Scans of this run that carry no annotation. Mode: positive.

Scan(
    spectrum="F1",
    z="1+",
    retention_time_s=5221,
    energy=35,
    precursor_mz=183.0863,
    mass=np.array([164.951, 154.941, 147.059, 141.950, 128.978, 123.079, 110.972, 98.975, 86.896, 68.942]),
    int=np.array([100, 1, 61, 2, 13, 1, 3, 3, 1, 3])
)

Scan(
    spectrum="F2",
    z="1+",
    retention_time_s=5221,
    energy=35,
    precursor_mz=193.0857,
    mass=np.array([160.940, 132.975]),
    int=np.array([100, 2])
)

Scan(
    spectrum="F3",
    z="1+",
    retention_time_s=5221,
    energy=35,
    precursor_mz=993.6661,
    mass=np.array([934.521, 602.307, 601.086, 512.390, 511.404, 498.383, 497.364, 480.447, 479.383]),
    int=np.array([2, 7, 5, 6, 7, 60, 100, 19, 31])
)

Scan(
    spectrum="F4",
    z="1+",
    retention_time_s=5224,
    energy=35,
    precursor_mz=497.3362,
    mass=np.array([479.368, 185.019]),
    int=np.array([100, 33])
)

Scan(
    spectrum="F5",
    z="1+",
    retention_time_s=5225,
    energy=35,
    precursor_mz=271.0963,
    mass=np.array([203.026]),
    int=np.array([100])
)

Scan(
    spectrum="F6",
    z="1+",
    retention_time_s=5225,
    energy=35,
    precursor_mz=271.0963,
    mass=np.array([271.098, 203.996, 202.961]),
    int=np.array([1, 100, 46])
)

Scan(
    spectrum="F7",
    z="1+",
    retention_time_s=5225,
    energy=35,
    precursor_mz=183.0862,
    mass=np.array([164.969, 155.088, 152.915, 147.042, 141.913, 137.067, 128.907, 123.060, 111.020, 98.952, 86.988, 68.969]),
    int=np.array([100, 2, 1, 65, 3, 2, 12, 1, 3, 3, 1, 4])
)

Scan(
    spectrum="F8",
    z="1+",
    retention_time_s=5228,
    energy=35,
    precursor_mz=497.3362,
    mass=np.array([479.453, 478.846, 185.024, 184.113]),
    int=np.array([100, 10, 34, 2])
)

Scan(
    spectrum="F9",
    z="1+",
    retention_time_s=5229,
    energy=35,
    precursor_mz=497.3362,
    mass=np.array([480.403, 479.519, 186.044, 184.972]),
    int=np.array([100, 23, 7, 36])
)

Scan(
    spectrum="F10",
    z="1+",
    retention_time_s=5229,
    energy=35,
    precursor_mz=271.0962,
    mass=np.array([204.020, 202.991]),
    int=np.array([100, 46])
)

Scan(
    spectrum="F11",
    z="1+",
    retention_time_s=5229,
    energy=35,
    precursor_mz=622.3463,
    mass=np.array([604.364, 515.077, 514.459, 395.112, 336.884, 324.957, 322.989, 309.116, 308.351, 280.950, 279.027, 265.046, 252.906, 251.106, 249.067, 237.117, 234.734, 222.909, 220.988, 207.117, 191.104, 177.025]),
    int=np.array([4, 19, 11, 5, 4, 14, 9, 25, 8, 14, 7, 83, 12, 10, 19, 100, 8, 5, 62, 14, 9, 43])
)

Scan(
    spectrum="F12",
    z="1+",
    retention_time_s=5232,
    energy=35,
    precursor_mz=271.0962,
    mass=np.array([204.006, 203.104]),
    int=np.array([100, 61])
)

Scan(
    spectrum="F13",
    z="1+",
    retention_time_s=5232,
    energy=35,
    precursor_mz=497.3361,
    mass=np.array([480.349, 186.098, 184.980]),
    int=np.array([100, 8, 26])
)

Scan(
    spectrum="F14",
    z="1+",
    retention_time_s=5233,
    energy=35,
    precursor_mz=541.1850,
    mass=np.array([526.209, 523.518, 522.610, 517.441, 505.239, 504.353, 495.545, 493.239, 481.321, 467.139, 453.718, 451.535, 422.337, 383.217, 370.885, 312.226, 304.910, 289.269, 285.137, 271.009, 243.082, 210.830]),
    int=np.array([11, 36, 100, 10, 17, 29, 11, 22, 19, 21, 16, 11, 17, 14, 12, 9, 19, 11, 11, 10, 13, 18])
)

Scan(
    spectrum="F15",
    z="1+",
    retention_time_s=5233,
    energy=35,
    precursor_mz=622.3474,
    mass=np.array([605.178, 514.917, 512.484, 352.913, 324.889, 322.847, 308.962, 297.024, 280.879, 278.980, 265.006, 262.945, 253.011, 251.123, 249.044, 237.144, 223.046, 220.871, 208.818, 206.919, 190.974, 176.998]),
    int=np.array([7, 30, 9, 15, 9, 15, 38, 10, 27, 12, 100, 10, 7, 10, 20, 100, 8, 78, 11, 21, 9, 34])
)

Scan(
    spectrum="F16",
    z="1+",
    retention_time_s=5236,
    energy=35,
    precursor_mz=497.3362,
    mass=np.array([480.400, 479.559, 186.110, 184.976]),
    int=np.array([100, 20, 8, 35])
)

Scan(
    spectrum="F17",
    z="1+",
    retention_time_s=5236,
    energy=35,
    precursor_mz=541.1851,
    mass=np.array([526.179, 523.371, 522.526, 483.373, 481.051, 467.489, 465.531, 450.341, 448.319, 439.411, 405.411, 373.113, 359.126, 357.216, 356.201, 342.274, 340.400, 313.722, 309.134, 284.828, 255.117, 251.180]),
    int=np.array([34, 73, 100, 35, 49, 15, 14, 21, 49, 22, 24, 47, 15, 15, 16, 20, 19, 17, 23, 21, 26, 17])
)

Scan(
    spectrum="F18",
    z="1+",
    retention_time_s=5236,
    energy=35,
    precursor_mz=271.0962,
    mass=np.array([255.167, 205.004, 204.106, 203.158]),
    int=np.array([1, 100, 46, 11])
)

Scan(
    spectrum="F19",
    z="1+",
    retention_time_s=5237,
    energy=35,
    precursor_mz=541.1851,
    mass=np.array([526.188, 525.072, 524.200, 523.147, 512.277, 505.797, 497.165, 496.455, 481.514, 443.284, 406.705, 403.367, 398.378, 393.335, 383.304, 375.026, 373.163, 341.353, 313.196, 270.984, 239.130, 203.003]),
    int=np.array([25, 44, 82, 66, 21, 26, 38, 28, 19, 24, 100, 30, 29, 27, 35, 19, 18, 39, 25, 48, 20, 32])
)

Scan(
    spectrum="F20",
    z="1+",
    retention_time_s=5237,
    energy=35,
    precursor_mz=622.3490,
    mass=np.array([604.025, 514.802, 352.767, 325.112, 323.017, 308.851, 308.030, 294.934, 280.959, 278.973, 264.905, 263.099, 253.163, 251.030, 249.135, 237.028, 234.919, 220.979, 208.987, 206.994, 190.845, 176.964]),
    int=np.array([10, 41, 24, 16, 9, 35, 11, 8, 31, 7, 90, 7, 8, 12, 26, 100, 10, 91, 10, 25, 9, 48])
)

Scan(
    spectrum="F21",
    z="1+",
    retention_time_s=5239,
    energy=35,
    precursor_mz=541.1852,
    mass=np.array([525.760, 524.052, 523.207, 522.277, 520.039, 511.326, 507.709, 486.902, 482.431, 481.363, 473.188, 463.565, 453.278, 448.392, 439.391, 405.381, 392.358, 374.324, 369.178, 320.354, 303.721, 284.322]),
    int=np.array([25, 28, 68, 100, 26, 30, 27, 24, 24, 42, 25, 23, 15, 57, 42, 44, 35, 43, 52, 24, 28, 26])
)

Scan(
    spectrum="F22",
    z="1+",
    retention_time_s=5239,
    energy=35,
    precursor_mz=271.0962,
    mass=np.array([255.111, 205.004, 204.008, 203.041]),
    int=np.array([1, 100, 46, 10])
)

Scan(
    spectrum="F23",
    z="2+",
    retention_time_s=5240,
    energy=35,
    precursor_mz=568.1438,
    mass=np.array([797.014, 795.939, 795.110, 728.920, 727.801, 660.892, 550.498, 549.328, 533.743, 533.137, 499.637, 465.643, 452.989, 432.884, 432.225, 419.087, 399.082, 398.452, 364.802, 331.020, 270.958, 203.026]),
    int=np.array([50, 27, 6, 12, 6, 2, 2, 3, 55, 8, 21, 3, 2, 100, 14, 2, 48, 26, 47, 42, 16, 28])
)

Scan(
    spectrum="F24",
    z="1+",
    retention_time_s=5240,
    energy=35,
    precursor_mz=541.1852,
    mass=np.array([524.296, 523.392, 507.194, 505.398, 483.292, 481.295, 479.458, 467.322, 460.974, 449.310, 413.200, 409.280, 406.975, 374.139, 357.318, 355.199, 295.001, 293.074, 270.996, 267.225, 203.124, 191.027]),
    int=np.array([47, 100, 18, 15, 23, 36, 19, 23, 15, 24, 17, 18, 33, 16, 23, 18, 14, 16, 25, 15, 29, 16])
)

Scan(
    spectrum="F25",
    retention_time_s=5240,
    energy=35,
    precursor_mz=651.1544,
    mass=np.array([633.277, 565.046, 519.201, 501.158, 475.067, 432.980, 403.271, 313.253, 271.084]),
    int=np.array([1, 5, 59, 2, 4, 4, 3, 1, 100])
)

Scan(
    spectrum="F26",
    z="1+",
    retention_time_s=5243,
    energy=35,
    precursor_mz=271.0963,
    mass=np.array([204.990, 203.972, 203.014]),
    int=np.array([100, 43, 8])
)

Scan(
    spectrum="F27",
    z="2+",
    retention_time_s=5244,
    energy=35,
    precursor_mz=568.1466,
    mass=np.array([796.871, 795.874, 794.837, 728.934, 728.111, 550.160, 549.290, 533.679, 500.067, 499.454, 465.580, 452.842, 442.189, 440.992, 432.821, 398.859, 364.785, 330.975, 272.070, 271.008, 204.040, 203.002]),
    int=np.array([45, 19, 1, 6, 5, 1, 2, 55, 4, 10, 1, 2, 1, 1, 100, 65, 37, 37, 1, 13, 2, 23])
)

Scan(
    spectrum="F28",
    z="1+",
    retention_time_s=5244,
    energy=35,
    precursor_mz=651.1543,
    mass=np.array([633.184, 565.101, 519.049, 501.174, 475.312, 433.051, 403.080, 271.079]),
    int=np.array([2, 5, 58, 2, 2, 4, 2, 100])
)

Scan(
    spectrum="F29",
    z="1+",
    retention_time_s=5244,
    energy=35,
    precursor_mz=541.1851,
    mass=np.array([525.900, 524.843, 524.042, 523.076, 511.349, 508.113, 505.422, 467.244, 441.404, 406.966, 397.083, 381.432, 375.186, 373.323, 357.086, 309.291, 285.024, 282.326, 272.097, 271.085, 237.183, 203.159]),
    int=np.array([21, 49, 42, 100, 22, 20, 36, 19, 21, 84, 26, 23, 32, 19, 21, 50, 24, 21, 36, 63, 27, 66])
)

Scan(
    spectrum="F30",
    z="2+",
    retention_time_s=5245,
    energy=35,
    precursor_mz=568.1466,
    mass=np.array([798.019, 796.950, 796.165, 795.187, 729.937, 728.893, 660.936, 534.574, 533.773, 533.050, 499.724, 433.100, 432.477, 399.617, 398.910, 365.064, 364.391, 331.707, 331.014, 270.989, 204.047, 202.990]),
    int=np.array([14, 34, 21, 2, 2, 8, 2, 6, 46, 2, 5, 100, 20, 11, 57, 39, 6, 6, 30, 12, 2, 25])
)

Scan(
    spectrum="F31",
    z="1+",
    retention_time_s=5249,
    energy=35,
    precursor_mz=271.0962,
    mass=np.array([203.040]),
    int=np.array([100])
)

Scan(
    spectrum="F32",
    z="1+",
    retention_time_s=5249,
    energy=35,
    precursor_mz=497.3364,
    mass=np.array([479.381, 184.972]),
    int=np.array([100, 34])
)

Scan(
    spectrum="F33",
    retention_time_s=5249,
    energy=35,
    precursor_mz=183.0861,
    mass=np.array([168.110, 165.869, 165.018, 161.977, 155.043, 153.159, 152.147, 146.943, 142.049, 141.036, 139.053, 137.069, 128.917, 111.067, 105.038, 98.910, 87.006, 68.932]),
    int=np.array([15, 1, 100, 2, 29, 3, 3, 57, 2, 9, 5, 7, 12, 3, 2, 4, 2, 3])
)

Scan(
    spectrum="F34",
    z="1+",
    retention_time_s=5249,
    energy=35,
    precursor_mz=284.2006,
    mass=np.array([266.211, 256.207, 254.233, 242.228, 214.189, 213.125, 200.077, 199.234, 198.174, 186.039, 185.128, 184.067, 172.084, 171.170, 170.011, 168.061, 161.114, 158.078, 157.015, 155.935, 129.932, 122.005]),
    int=np.array([9, 39, 4, 4, 3, 2, 16, 9, 4, 10, 6, 4, 5, 3, 5, 4, 2, 7, 100, 26, 23, 4])
)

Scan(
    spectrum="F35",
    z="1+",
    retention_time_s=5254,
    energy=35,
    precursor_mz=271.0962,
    mass=np.array([203.010]),
    int=np.array([100])
)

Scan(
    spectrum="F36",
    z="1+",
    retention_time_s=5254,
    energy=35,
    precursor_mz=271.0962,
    mass=np.array([204.008, 203.003]),
    int=np.array([100, 45])
)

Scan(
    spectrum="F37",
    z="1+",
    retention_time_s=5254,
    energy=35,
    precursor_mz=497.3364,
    mass=np.array([479.349, 184.983]),
    int=np.array([100, 36])
)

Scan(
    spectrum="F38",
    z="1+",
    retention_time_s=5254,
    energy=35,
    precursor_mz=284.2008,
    mass=np.array([266.208, 256.231, 254.117, 242.192, 200.068, 199.071, 198.163, 185.977, 185.022, 184.073, 183.038, 182.050, 176.065, 172.062, 171.125, 170.033, 168.133, 158.026, 157.002, 156.028, 129.942, 121.907]),
    int=np.array([11, 45, 4, 8, 29, 10, 5, 14, 5, 4, 3, 3, 4, 7, 4, 10, 8, 8, 100, 32, 23, 6])
)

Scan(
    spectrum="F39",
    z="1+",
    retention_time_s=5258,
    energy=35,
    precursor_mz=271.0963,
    mass=np.array([202.942]),
    int=np.array([100])
)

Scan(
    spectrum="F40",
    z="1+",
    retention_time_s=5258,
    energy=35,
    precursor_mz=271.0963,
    mass=np.array([204.026, 202.984]),
    int=np.array([100, 47])
)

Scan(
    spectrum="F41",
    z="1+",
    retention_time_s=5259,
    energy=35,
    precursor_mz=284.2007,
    mass=np.array([266.278, 256.189, 254.131, 242.282, 200.078, 199.060, 198.021, 186.033, 185.012, 184.064, 182.141, 176.071, 174.122, 172.019, 171.029, 170.043, 168.102, 158.086, 157.055, 156.056, 130.074, 121.927]),
    int=np.array([10, 44, 5, 10, 33, 11, 3, 14, 5, 4, 3, 4, 3, 7, 4, 9, 7, 7, 100, 30, 20, 7])
)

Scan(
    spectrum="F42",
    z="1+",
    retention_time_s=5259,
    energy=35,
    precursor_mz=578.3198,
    mass=np.array([559.255, 470.878, 469.021, 368.913, 352.949, 350.992, 325.014, 308.892, 296.865, 280.895, 278.947, 264.906, 252.957, 251.035, 249.066, 237.064, 220.943, 208.903, 207.133, 190.976, 177.046, 165.008]),
    int=np.array([6, 62, 13, 6, 13, 5, 17, 29, 8, 31, 6, 71, 22, 11, 9, 100, 41, 19, 13, 6, 43, 15])
)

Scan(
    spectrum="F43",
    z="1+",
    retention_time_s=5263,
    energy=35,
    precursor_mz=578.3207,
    mass=np.array([471.104, 470.346, 468.743, 452.720, 368.815, 352.856, 340.904, 325.014, 308.863, 280.940, 279.028, 264.978, 252.896, 250.973, 249.132, 237.103, 220.938, 208.944, 207.092, 190.923, 177.058, 164.976]),
    int=np.array([53, 21, 19, 11, 7, 18, 6, 16, 37, 32, 7, 69, 26, 18, 12, 100, 47, 19, 18, 8, 46, 17])
)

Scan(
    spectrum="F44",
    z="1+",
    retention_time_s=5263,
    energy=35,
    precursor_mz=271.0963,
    mass=np.array([203.952, 202.959]),
    int=np.array([100, 48])
)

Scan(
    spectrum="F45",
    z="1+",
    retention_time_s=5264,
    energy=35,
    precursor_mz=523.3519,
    mass=np.array([505.351, 337.330, 185.015, 184.087]),
    int=np.array([68, 5, 100, 3])
)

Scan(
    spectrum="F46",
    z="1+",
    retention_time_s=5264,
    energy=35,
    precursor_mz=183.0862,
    mass=np.array([168.123, 167.102, 164.936, 155.017, 146.978, 141.969, 141.106, 137.070, 129.014, 123.068, 111.009, 98.886, 86.922]),
    int=np.array([3, 1, 100, 8, 57, 2, 3, 2, 10, 2, 3, 4, 1])
)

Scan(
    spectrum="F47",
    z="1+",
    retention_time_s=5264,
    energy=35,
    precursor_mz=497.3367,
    mass=np.array([479.438, 451.421, 185.022]),
    int=np.array([100, 1, 39])
)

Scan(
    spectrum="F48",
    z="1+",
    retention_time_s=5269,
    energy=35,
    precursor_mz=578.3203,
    mass=np.array([559.433, 470.827, 468.990, 452.706, 352.757, 340.811, 324.936, 308.995, 296.906, 280.869, 278.980, 264.910, 252.983, 251.117, 248.993, 237.142, 220.936, 208.964, 207.067, 190.986, 177.030, 165.055]),
    int=np.array([7, 74, 14, 7, 19, 6, 16, 36, 8, 24, 12, 62, 28, 17, 11, 100, 52, 20, 12, 10, 38, 17])
)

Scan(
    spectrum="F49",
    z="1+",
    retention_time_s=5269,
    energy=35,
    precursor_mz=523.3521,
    mass=np.array([505.339, 337.277, 185.013]),
    int=np.array([68, 5, 100])
)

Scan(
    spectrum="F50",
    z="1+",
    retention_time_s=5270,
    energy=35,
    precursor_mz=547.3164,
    mass=np.array([529.260, 503.316, 485.225, 449.385, 405.312, 387.347, 381.225, 375.341, 351.354, 337.300, 331.403, 319.296, 289.310, 211.112]),
    int=np.array([13, 2, 1, 2, 100, 2, 3, 1, 2, 3, 1, 3, 2, 2])
)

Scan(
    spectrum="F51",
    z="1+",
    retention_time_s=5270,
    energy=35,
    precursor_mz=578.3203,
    mass=np.array([471.901, 471.005, 470.207, 468.962, 352.988, 325.946, 324.997, 310.006, 308.925, 282.035, 280.807, 266.009, 264.903, 253.023, 238.099, 236.993, 221.963, 220.899, 208.972, 178.051, 176.920, 164.871]),
    int=np.array([57, 52, 41, 16, 16, 17, 21, 17, 44, 19, 43, 35, 74, 28, 73, 100, 31, 65, 26, 21, 49, 19])
)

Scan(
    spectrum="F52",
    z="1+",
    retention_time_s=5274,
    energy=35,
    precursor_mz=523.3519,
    mass=np.array([505.365, 337.383, 185.143]),
    int=np.array([72, 10, 100])
)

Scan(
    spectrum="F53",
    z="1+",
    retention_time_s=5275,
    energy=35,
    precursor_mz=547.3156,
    mass=np.array([529.255, 503.183, 485.280, 449.315, 406.217, 405.254, 387.399, 381.239, 363.293, 351.271, 337.302, 331.286, 319.373, 293.309, 289.285]),
    int=np.array([13, 3, 1, 2, 1, 100, 2, 3, 1, 1, 3, 1, 2, 1, 2])
)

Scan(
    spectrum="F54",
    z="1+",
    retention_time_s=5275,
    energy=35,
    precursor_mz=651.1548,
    mass=np.array([633.412, 632.638, 607.058, 565.054, 519.064, 501.046, 475.051, 433.099, 403.184, 313.329, 271.037]),
    int=np.array([2, 2, 2, 5, 60, 1, 3, 5, 3, 2, 100])
)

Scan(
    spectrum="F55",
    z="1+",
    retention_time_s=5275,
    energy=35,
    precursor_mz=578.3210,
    mass=np.array([561.292, 471.814, 470.817, 470.047, 468.836, 353.209, 324.970, 308.978, 281.092, 266.028, 265.061, 254.069, 252.860, 251.014, 250.189, 238.140, 237.060, 222.001, 220.973, 178.100, 176.991, 164.928]),
    int=np.array([48, 50, 72, 23, 17, 12, 14, 36, 15, 20, 50, 14, 17, 13, 14, 59, 100, 18, 47, 19, 48, 12])
)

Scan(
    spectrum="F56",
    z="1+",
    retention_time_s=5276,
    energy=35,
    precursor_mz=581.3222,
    mass=np.array([563.482, 562.845, 545.318, 521.402, 483.281, 472.478, 465.255, 447.072, 439.216, 411.152, 393.254, 341.271, 313.226, 296.284, 287.253, 269.257, 266.904, 240.106, 239.180, 238.178, 213.089, 177.121]),
    int=np.array([20, 23, 3, 5, 29, 7, 12, 6, 33, 82, 23, 100, 46, 4, 86, 22, 3, 4, 10, 4, 7, 4])
)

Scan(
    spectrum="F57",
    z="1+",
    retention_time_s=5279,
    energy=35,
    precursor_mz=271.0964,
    mass=np.array([202.960]),
    int=np.array([100])
)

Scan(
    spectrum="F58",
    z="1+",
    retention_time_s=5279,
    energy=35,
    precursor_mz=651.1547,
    mass=np.array([633.446, 632.557, 565.047, 519.182, 508.399, 501.112, 474.976, 433.038, 403.125, 313.136, 271.069]),
    int=np.array([2, 2, 5, 61, 2, 2, 4, 5, 3, 2, 100])
)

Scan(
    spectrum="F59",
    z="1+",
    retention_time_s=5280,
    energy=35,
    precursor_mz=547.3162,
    mass=np.array([529.489, 528.722, 503.231, 485.195, 449.498, 406.144, 405.305, 393.369, 387.354, 381.295, 375.332, 351.232, 349.179, 337.358, 319.323, 309.363, 297.354, 293.269, 289.283, 211.074]),
    int=np.array([11, 4, 3, 2, 2, 2, 100, 1, 3, 3, 1, 2, 1, 3, 2, 1, 1, 2, 2, 1])
)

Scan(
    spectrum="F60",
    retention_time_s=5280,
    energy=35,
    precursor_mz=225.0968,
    mass=np.array([209.070, 208.214, 206.967, 197.142, 195.109, 189.105, 183.931, 183.028, 182.035, 181.034, 178.999, 168.982, 168.008, 167.123, 165.015, 155.017, 154.047, 153.094, 141.030, 131.054, 129.088, 105.073]),
    int=np.array([8, 8, 100, 21, 8, 8, 54, 36, 7, 13, 18, 35, 14, 9, 16, 52, 14, 12, 26, 9, 18, 12])
)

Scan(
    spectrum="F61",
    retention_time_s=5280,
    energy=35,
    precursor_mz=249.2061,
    mass=np.array([234.174, 231.041, 228.984, 221.022, 216.192, 207.049, 205.216, 203.042, 193.136, 191.064, 189.120, 175.152, 172.907, 171.099, 166.842, 132.914, 123.012, 117.007, 115.007, 104.969, 100.939]),
    int=np.array([3, 16, 1, 4, 7, 2, 1, 2, 1, 4, 4, 4, 100, 1, 1, 2, 50, 13, 28, 22, 5])
)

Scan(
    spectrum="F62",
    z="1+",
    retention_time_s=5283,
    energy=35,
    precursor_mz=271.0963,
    mass=np.array([203.007]),
    int=np.array([100])
)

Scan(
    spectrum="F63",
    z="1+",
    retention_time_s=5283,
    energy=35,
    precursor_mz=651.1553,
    mass=np.array([633.192, 565.121, 519.040, 501.225, 483.272, 475.080, 433.076, 403.187, 271.124]),
    int=np.array([3, 5, 53, 1, 1, 3, 5, 1, 100])
)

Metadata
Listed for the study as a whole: Petroselinum crispum, blank sample
Acquired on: LTQ-FT (Thermo Fisher Scientific)
This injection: organism: Petroselinum crispum; treatment: greenhouse grown, 15N labeled; cultivar: Paramount; tissue: shoot
Study: LC-MS analysis of parsley
